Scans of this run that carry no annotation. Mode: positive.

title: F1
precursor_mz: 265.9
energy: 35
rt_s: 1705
mz: [102.0,103.1,166.1,238.1,249.1]
rel_int: [0.21,0.12,0.04,0.02,1.00]

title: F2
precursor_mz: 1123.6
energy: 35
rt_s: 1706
mz: [863.5,898.6,994.7,995.6,1037.6,1038.6,1065.7,1066.6,1067.6,1095.7,1096.7,1105.7,1106.7,1107.8]
rel_int: [0.02,0.02,0.07,0.04,0.03,0.03,1.00,0.55,0.15,0.04,0.02,0.21,0.15,0.04]

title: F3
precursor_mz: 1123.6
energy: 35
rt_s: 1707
mz: [863.4,864.5,994.5,995.5,1037.6,1038.7,1061.9,1065.6,1066.6,1067.8,1095.5,1096.6,1105.7,1106.7,1107.6]
rel_int: [0.03,0.02,0.08,0.04,0.04,0.02,0.02,1.00,0.64,0.18,0.03,0.02,0.27,0.13,0.05]

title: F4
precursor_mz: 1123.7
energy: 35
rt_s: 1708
mz: [994.6,995.6,996.5,1037.6,1065.6,1066.6,1067.7,1095.7,1096.8,1105.7,1106.8,1107.8]
rel_int: [0.08,0.04,0.02,0.02,1.00,0.57,0.22,0.05,0.02,0.23,0.16,0.06]

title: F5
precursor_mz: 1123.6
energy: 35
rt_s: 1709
mz: [863.5,898.6,994.6,995.6,1037.6,1038.6,1065.6,1066.6,1067.7,1095.6,1105.7,1106.6,1107.7]
rel_int: [0.03,0.02,0.09,0.04,0.03,0.03,1.00,0.66,0.19,0.04,0.25,0.16,0.05]

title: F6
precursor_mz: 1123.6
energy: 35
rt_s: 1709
mz: [863.4,994.6,995.7,1037.7,1038.6,1065.7,1066.6,1067.7,1095.6,1096.6,1105.7,1106.7,1107.6]
rel_int: [0.03,0.07,0.04,0.02,0.03,1.00,0.59,0.19,0.03,0.02,0.23,0.13,0.05]

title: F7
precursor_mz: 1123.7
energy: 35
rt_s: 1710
mz: [863.5,994.6,995.7,996.6,1037.6,1038.7,1065.6,1066.6,1067.8,1095.5,1096.6,1105.7,1106.6,1107.8]
rel_int: [0.04,0.09,0.04,0.02,0.05,0.04,1.00,0.69,0.22,0.03,0.03,0.24,0.16,0.07]

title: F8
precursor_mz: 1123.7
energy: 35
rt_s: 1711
mz: [863.5,994.6,995.6,1037.7,1038.7,1065.7,1066.6,1067.7,1095.7,1096.8,1105.7,1106.7,1107.7]
rel_int: [0.03,0.06,0.04,0.05,0.03,1.00,0.61,0.20,0.03,0.02,0.24,0.16,0.05]

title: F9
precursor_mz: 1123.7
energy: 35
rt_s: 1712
mz: [994.6,995.6,1037.7,1038.7,1065.6,1066.7,1067.7,1095.7,1096.7,1105.6,1106.7,1107.7]
rel_int: [0.07,0.05,0.03,0.02,1.00,0.62,0.19,0.03,0.02,0.25,0.13,0.06]

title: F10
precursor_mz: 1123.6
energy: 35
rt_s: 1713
mz: [863.5,898.5,994.6,995.6,1037.7,1038.6,1065.6,1066.6,1067.7,1095.7,1096.6,1105.6,1106.7,1107.7]
rel_int: [0.03,0.02,0.07,0.05,0.03,0.03,1.00,0.66,0.20,0.04,0.03,0.21,0.12,0.06]

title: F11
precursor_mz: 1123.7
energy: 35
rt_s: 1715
mz: [863.5,898.6,994.6,995.6,1037.7,1038.7,1065.6,1066.6,1067.7,1095.7,1105.7,1106.7,1107.8]
rel_int: [0.04,0.02,0.07,0.04,0.04,0.03,1.00,0.62,0.21,0.02,0.25,0.14,0.06]

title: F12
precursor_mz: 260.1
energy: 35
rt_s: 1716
mz: [98.0,99.1,140.0,242.1,243.3]
rel_int: [1.00,0.05,0.03,0.35,0.05]

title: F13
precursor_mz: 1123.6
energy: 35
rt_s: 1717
mz: [863.5,994.6,995.6,1037.7,1065.6,1066.7,1067.7,1095.6,1105.7,1106.7,1107.7]
rel_int: [0.03,0.06,0.04,0.04,1.00,0.61,0.20,0.03,0.22,0.17,0.07]

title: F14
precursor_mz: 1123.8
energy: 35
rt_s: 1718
mz: [863.5,994.6,995.6,1037.6,1038.6,1065.6,1066.6,1067.7,1095.6,1105.6,1106.7,1107.7]
rel_int: [0.02,0.08,0.04,0.04,0.03,1.00,0.66,0.23,0.04,0.22,0.16,0.06]

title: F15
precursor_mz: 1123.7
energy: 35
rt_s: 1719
mz: [863.5,994.7,995.7,1037.6,1038.6,1065.6,1066.6,1067.6,1095.6,1096.7,1105.6,1106.7,1107.8]
rel_int: [0.03,0.09,0.03,0.02,0.02,1.00,0.59,0.22,0.03,0.02,0.21,0.16,0.05]

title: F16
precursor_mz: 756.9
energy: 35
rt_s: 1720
mz: [287.1,433.0,449.1,595.0,611.0,747.1]
rel_int: [0.83,1.00,0.06,0.21,0.04,0.03]

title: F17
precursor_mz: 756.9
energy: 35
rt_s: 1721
mz: [287.1,433.0,449.2,594.9,611.0]
rel_int: [0.84,1.00,0.07,0.21,0.03]

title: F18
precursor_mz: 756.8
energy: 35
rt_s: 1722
mz: [287.1,433.0,449.2,594.9,611.2]
rel_int: [0.91,1.00,0.05,0.21,0.04]

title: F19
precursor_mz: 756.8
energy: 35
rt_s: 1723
mz: [287.1,433.0,449.1,595.0,610.9]
rel_int: [0.90,1.00,0.06,0.20,0.03]

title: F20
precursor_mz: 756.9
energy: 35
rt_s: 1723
mz: [287.1,433.1,449.1,594.9,611.0]
rel_int: [0.79,1.00,0.06,0.23,0.04]

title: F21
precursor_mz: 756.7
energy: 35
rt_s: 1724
mz: [287.1,433.0,449.2,577.0,594.9,611.1]
rel_int: [0.87,1.00,0.07,0.02,0.23,0.04]

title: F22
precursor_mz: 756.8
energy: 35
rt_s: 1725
mz: [287.1,433.0,449.1,595.0,611.0]
rel_int: [0.87,1.00,0.06,0.22,0.03]

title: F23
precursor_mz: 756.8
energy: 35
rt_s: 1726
mz: [287.1,433.0,449.2,594.9,611.1]
rel_int: [0.81,1.00,0.06,0.22,0.03]

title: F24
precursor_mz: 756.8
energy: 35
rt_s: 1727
mz: [287.1,433.1,449.1,594.9,611.0]
rel_int: [0.83,1.00,0.06,0.20,0.04]

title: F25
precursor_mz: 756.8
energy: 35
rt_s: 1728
mz: [287.1,433.1,449.1,577.0,594.9,611.0]
rel_int: [0.82,1.00,0.06,0.02,0.23,0.05]

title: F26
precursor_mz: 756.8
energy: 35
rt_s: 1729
mz: [287.1,433.0,449.1,577.2,594.9,611.0]
rel_int: [0.81,1.00,0.07,0.03,0.22,0.04]

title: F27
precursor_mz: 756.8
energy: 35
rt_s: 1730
mz: [287.1,433.0,449.2,594.9,611.1]
rel_int: [0.84,1.00,0.06,0.23,0.04]

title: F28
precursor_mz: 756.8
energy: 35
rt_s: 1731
mz: [287.1,433.0,449.1,594.9,610.9]
rel_int: [0.83,1.00,0.05,0.24,0.03]

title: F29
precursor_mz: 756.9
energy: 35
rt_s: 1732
mz: [287.2,433.0,449.2,594.9]
rel_int: [0.75,1.00,0.04,0.25]

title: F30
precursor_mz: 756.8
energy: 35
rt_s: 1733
mz: [287.1,433.0,449.1,594.9]
rel_int: [0.77,1.00,0.03,0.28]

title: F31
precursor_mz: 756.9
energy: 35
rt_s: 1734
mz: [287.1,433.0,449.1,594.9]
rel_int: [0.79,1.00,0.02,0.31]

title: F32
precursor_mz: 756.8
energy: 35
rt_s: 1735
mz: [287.1,433.0,449.1,594.9]
rel_int: [0.79,1.00,0.02,0.31]

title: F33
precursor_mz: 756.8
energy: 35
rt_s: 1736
mz: [287.1,433.0,449.1,594.9]
rel_int: [0.77,1.00,0.02,0.28]

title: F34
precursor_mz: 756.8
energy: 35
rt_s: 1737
mz: [287.1,433.0,449.1,594.9]
rel_int: [0.80,1.00,0.02,0.35]

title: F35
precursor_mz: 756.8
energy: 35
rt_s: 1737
mz: [287.1,433.0,594.9]
rel_int: [0.75,1.00,0.30]

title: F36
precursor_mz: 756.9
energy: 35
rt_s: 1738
mz: [287.1,433.0,449.1,594.9]
rel_int: [0.76,1.00,0.02,0.31]

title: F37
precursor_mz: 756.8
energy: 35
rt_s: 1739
mz: [287.1,433.0,449.2,595.0]
rel_int: [0.81,1.00,0.02,0.30]

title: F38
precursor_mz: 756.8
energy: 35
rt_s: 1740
mz: [287.1,433.1,594.9]
rel_int: [0.74,1.00,0.32]

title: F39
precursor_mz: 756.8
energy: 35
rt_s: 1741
mz: [287.1,433.0,449.1,594.9]
rel_int: [0.78,1.00,0.02,0.32]

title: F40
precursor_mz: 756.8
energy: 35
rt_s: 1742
mz: [287.1,433.0,594.8]
rel_int: [0.78,1.00,0.29]

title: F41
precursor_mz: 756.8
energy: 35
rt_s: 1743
mz: [287.1,433.0,449.1,594.9]
rel_int: [0.74,1.00,0.02,0.33]

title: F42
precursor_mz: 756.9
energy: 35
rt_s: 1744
mz: [287.2,433.1,595.0]
rel_int: [0.79,1.00,0.29]

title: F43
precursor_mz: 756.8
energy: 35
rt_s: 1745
mz: [287.1,433.0,594.9]
rel_int: [0.80,1.00,0.31]

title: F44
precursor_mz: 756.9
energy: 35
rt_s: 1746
mz: [287.1,433.0,594.9]
rel_int: [0.79,1.00,0.30]

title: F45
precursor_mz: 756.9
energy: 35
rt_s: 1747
mz: [287.1,433.0,594.9]
rel_int: [0.76,1.00,0.30]

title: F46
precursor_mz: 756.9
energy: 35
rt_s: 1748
mz: [287.1,433.0,594.9]
rel_int: [0.86,1.00,0.33]

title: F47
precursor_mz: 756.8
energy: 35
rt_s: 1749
mz: [287.1,433.0,594.9]
rel_int: [0.78,1.00,0.29]

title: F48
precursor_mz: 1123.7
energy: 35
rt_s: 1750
mz: [863.4,994.5,995.5,1037.5,1038.7,1065.6,1066.6,1067.7,1095.6,1105.6,1106.7,1107.7]
rel_int: [0.02,0.06,0.05,0.04,0.02,1.00,0.60,0.18,0.03,0.24,0.13,0.06]

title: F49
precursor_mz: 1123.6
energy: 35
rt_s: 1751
mz: [863.5,994.6,995.6,1037.6,1038.7,1065.6,1066.6,1067.7,1095.6,1096.7,1105.6,1106.7,1107.7]
rel_int: [0.02,0.07,0.05,0.04,0.03,1.00,0.63,0.17,0.04,0.03,0.24,0.16,0.05]

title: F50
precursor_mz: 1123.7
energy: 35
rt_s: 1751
mz: [863.4,994.6,995.6,1037.7,1038.7,1065.7,1066.6,1067.7,1095.7,1105.7,1106.7,1107.8]
rel_int: [0.03,0.06,0.04,0.03,0.02,1.00,0.58,0.20,0.04,0.23,0.15,0.06]

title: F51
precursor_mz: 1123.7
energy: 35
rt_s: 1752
mz: [863.5,898.6,994.5,995.6,1037.6,1065.6,1066.6,1067.7,1095.8,1096.8,1105.6,1106.7,1107.8]
rel_int: [0.03,0.02,0.08,0.04,0.04,1.00,0.65,0.22,0.03,0.02,0.21,0.17,0.04]

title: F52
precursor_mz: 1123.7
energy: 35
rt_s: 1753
mz: [863.6,898.6,994.7,995.7,1037.7,1038.6,1065.6,1066.6,1067.6,1095.7,1096.7,1105.6,1106.7,1107.7]
rel_int: [0.03,0.02,0.06,0.04,0.05,0.02,1.00,0.63,0.18,0.04,0.02,0.23,0.14,0.07]

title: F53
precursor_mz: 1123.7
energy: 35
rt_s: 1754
mz: [863.5,864.6,994.6,995.6,1037.6,1038.7,1065.6,1066.7,1067.7,1095.6,1105.7,1106.7,1107.7]
rel_int: [0.03,0.02,0.07,0.04,0.04,0.02,1.00,0.62,0.17,0.03,0.25,0.16,0.05]

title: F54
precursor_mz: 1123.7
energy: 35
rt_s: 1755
mz: [863.6,994.6,995.6,1037.6,1065.6,1066.6,1067.6,1095.6,1096.8,1105.7,1106.7,1107.8]
rel_int: [0.03,0.09,0.04,0.03,1.00,0.68,0.22,0.04,0.03,0.32,0.16,0.06]

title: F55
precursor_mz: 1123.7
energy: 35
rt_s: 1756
mz: [863.4,898.5,994.6,995.7,1037.6,1038.7,1065.6,1066.6,1067.7,1095.6,1105.7,1106.7,1107.7]
rel_int: [0.03,0.02,0.09,0.04,0.05,0.03,1.00,0.66,0.21,0.04,0.26,0.14,0.07]

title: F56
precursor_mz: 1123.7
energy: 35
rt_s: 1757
mz: [863.4,898.6,994.6,995.6,1037.7,1038.7,1065.6,1066.7,1067.7,1095.7,1105.7,1106.7,1107.8]
rel_int: [0.02,0.02,0.07,0.04,0.04,0.02,1.00,0.59,0.18,0.03,0.22,0.14,0.05]

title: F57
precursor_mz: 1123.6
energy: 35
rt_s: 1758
mz: [994.6,995.6,1037.7,1038.7,1065.6,1066.7,1067.7,1095.6,1105.7,1106.7,1107.7]
rel_int: [0.09,0.05,0.03,0.03,1.00,0.59,0.18,0.04,0.26,0.14,0.05]

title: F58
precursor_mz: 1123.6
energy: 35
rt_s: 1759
mz: [863.5,994.6,995.6,1037.6,1038.6,1065.6,1066.7,1067.6,1095.7,1096.8,1105.6,1106.7,1107.8]
rel_int: [0.03,0.07,0.05,0.04,0.03,1.00,0.66,0.19,0.03,0.03,0.23,0.17,0.05]

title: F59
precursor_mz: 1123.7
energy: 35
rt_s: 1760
mz: [863.5,994.6,995.6,996.7,1037.7,1038.6,1065.6,1066.6,1067.7,1095.7,1105.6,1106.7,1107.7]
rel_int: [0.03,0.09,0.04,0.02,0.04,0.03,1.00,0.65,0.18,0.04,0.25,0.17,0.05]

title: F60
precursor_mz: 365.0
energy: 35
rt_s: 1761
mz: [127.1,230.9,231.8,248.2,248.9,249.9,303.1,319.8,320.6,321.7,348.1,349.1]
rel_int: [0.04,0.27,0.02,0.08,0.65,0.06,0.05,0.10,0.73,0.03,1.00,0.10]

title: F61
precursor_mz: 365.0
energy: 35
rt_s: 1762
mz: [126.9,230.9,248.2,248.9,249.9,303.0,319.9,320.7,321.8,347.5,348.1,349.2]
rel_int: [0.03,0.31,0.12,0.74,0.04,0.05,0.10,0.72,0.05,0.13,1.00,0.10]

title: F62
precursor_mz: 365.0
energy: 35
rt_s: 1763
mz: [127.0,230.9,231.8,248.9,249.8,303.0,320.0,320.7,321.9,348.1,349.1]
rel_int: [0.03,0.29,0.02,0.77,0.04,0.05,0.16,0.66,0.02,1.00,0.08]

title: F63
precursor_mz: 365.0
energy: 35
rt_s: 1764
mz: [127.0,230.9,248.1,248.8,249.9,303.0,320.0,320.7,321.8,348.0,349.2]
rel_int: [0.05,0.27,0.08,0.68,0.03,0.05,0.17,0.62,0.06,1.00,0.09]

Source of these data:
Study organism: Lotus japonicus
Instrument: LTQ-FT (Thermo Fisher Scientific)
Run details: ecotype: MG-20; organism: Lotus japonicus; tissue: flower
Data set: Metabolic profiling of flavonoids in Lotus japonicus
